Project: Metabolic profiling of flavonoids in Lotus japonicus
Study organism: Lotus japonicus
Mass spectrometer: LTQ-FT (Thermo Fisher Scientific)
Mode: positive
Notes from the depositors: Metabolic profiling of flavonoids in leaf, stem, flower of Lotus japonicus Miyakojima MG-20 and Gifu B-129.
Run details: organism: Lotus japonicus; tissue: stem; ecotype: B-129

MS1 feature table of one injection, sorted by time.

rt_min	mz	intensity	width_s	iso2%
49.36	995.4834	6.7e4	18	-
49.36	486.7516	5.1e4	22	-
49.41	827.4433	3.9e4	18	-
49.45	376.0383	1.5e5	66	-
49.45	737.4115	7.9e4	18	-
49.45	719.4008	7.3e4	18	-
49.50	883.4695	8.6e4	18	18
49.50	1101.6561	5.4e4	530	-
49.50	235.1805	5.1e4	77	-
49.50	597.3791	4.1e4	21	-
49.54	1045.5224	3.3e6	16	19
49.54	899.4645	3.4e5	18	13
49.54	522.7621	3.1e5	18	-
49.54	522.7547	1.4e5	18	-
49.54	348.5124	7.0e4	16	-
49.54	1027.5124	6.8e4	18	22
49.54	348.5091	6.7e4	16	-
49.54	348.5060	6.6e4	13	-
49.54	439.3574	4.5e4	18	-
49.59	1101.6970	4.9e5	788	25
49.59	1067.5046	2.7e5	26	20
49.59	249.2061	6.7e4	78	-
49.59	1064.4965	5.1e4	18	-
49.59	551.3520	4.9e4	793	-
49.59	941.5116	4.7e4	21	-
49.59	550.8493	4.0e4	740	-
49.63	1123.6787	1.8e6	1183	24
49.63	1123.6370	2.3e5	1017	22
49.63	561.8401	1.8e5	1017	-
49.63	1118.7236	1.5e5	1255	-
49.63	561.8319	7.5e4	902	-
49.63	562.7517	4.5e4	26	-
49.76	728.2403	4.5e5	23	7
49.76	733.1958	1.7e5	20	8
49.76	711.2139	1.5e5	19	8
49.76	1319.4874	4.4e4	13	38
49.76	364.1206	4.1e4	20	-
49.95	810.4156	2.4e5	795	-
49.95	380.0325	5.0e4	455	-
50.40	1101.6898	7.0e4	20	-
